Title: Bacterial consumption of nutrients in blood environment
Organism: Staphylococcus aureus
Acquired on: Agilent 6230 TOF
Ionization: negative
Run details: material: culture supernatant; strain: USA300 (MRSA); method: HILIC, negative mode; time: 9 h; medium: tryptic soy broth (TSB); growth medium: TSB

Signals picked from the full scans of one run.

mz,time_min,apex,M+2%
476.246,11.58,6.4e3,-
389.037,11.58,6.2e3,-
395.054,11.58,6.0e3,-
417.249,11.58,5.4e3,-
745.387,11.58,5.3e3,-
483.252,11.58,5.3e3,-
432.185,11.59,4.7e4,-
174.955,11.59,3.8e4,-
642.294,11.59,3.5e4,-
532.285,11.59,2.7e4,-
426.269,11.59,2.3e4,-
602.300,11.59,2.1e4,-
422.150,11.59,1.8e4,-
658.361,11.59,1.6e4,-
665.337,11.59,9.3e3,-
676.319,11.59,8.4e3,-
643.366,11.59,7.7e3,-
937.522,11.59,7.1e3,-
751.384,11.59,6.9e3,-
697.416,11.59,6.9e3,-
715.379,11.59,6.7e3,-
1021.633,11.59,6.6e3,-
310.150,11.61,4.0e4,-
367.174,11.61,3.5e4,-
810.452,11.61,2.0e4,-
275.055,11.61,1.7e4,-
442.261,11.61,1.3e4,-
628.349,11.61,1.3e4,-
343.043,11.61,1.2e4,-
242.942,11.61,1.1e4,-
357.139,11.61,1.1e4,-
449.175,11.61,1.1e4,-
617.333,11.61,8.4e3,-
164.931,11.61,6.2e3,-
694.331,11.61,5.5e3,-
523.265,11.63,3.8e4,37
614.333,11.63,3.4e4,-
203.055,11.63,3.3e4,-
230.075,11.63,3.3e4,-
372.223,11.63,3.0e4,-
646.309,11.63,1.9e4,-
753.433,11.63,1.9e4,-
615.325,11.63,1.6e4,-
355.232,11.63,1.5e4,-
211.082,11.63,1.4e4,-
661.286,11.63,1.4e4,-
475.234,11.63,1.0e4,-
605.253,11.63,1.0e4,-
260.133,11.63,9.7e3,-
277.186,11.63,9.2e3,-
601.281,11.63,8.1e3,-
441.188,11.63,7.3e3,-
683.273,11.63,6.1e3,-
673.354,11.63,6.0e3,-
807.371,11.63,5.6e3,-
213.084,11.64,3.0e4,-
521.283,11.64,2.1e4,-
256.112,11.64,2.0e4,-
416.248,11.64,1.6e4,-
201.122,11.64,1.2e4,-
205.053,11.64,1.1e4,-
471.212,11.64,1.1e4,-
491.266,11.64,8.9e3,-
511.132,11.64,8.1e3,-
725.387,11.64,7.8e3,-
648.325,11.64,6.4e3,-
611.290,11.64,6.0e3,-
299.049,11.64,5.7e3,-
421.222,11.66,3.3e4,-
832.423,11.66,2.8e4,25
407.215,11.66,2.3e4,-
415.182,11.66,1.9e4,-
375.138,11.66,1.7e4,-
347.156,11.66,1.4e4,-
474.241,11.66,1.2e4,-
129.975,11.66,1.2e4,-
443.261,11.66,8.9e3,-
496.247,11.66,8.7e3,-
539.276,11.66,8.6e3,-
243.091,11.66,7.4e3,-
121.943,11.66,6.3e3,-
700.332,11.66,5.8e3,-
282.959,11.66,5.5e3,-
585.271,11.66,5.3e3,-
337.163,11.68,3.4e4,-
1158.093,11.68,2.7e4,-
386.239,11.68,2.3e4,-
507.264,11.68,2.3e4,-
517.283,11.68,2.1e4,-
293.136,11.68,2.0e4,-
683.405,11.68,1.7e4,-
492.256,11.68,1.0e4,-
566.288,11.68,9.0e3,-
351.086,11.68,8.9e3,-
618.329,11.68,8.9e3,-
319.064,11.68,8.4e3,-
280.962,11.68,8.0e3,-
518.278,11.68,7.7e3,-
469.212,11.68,7.6e3,-
278.965,11.68,6.5e3,-
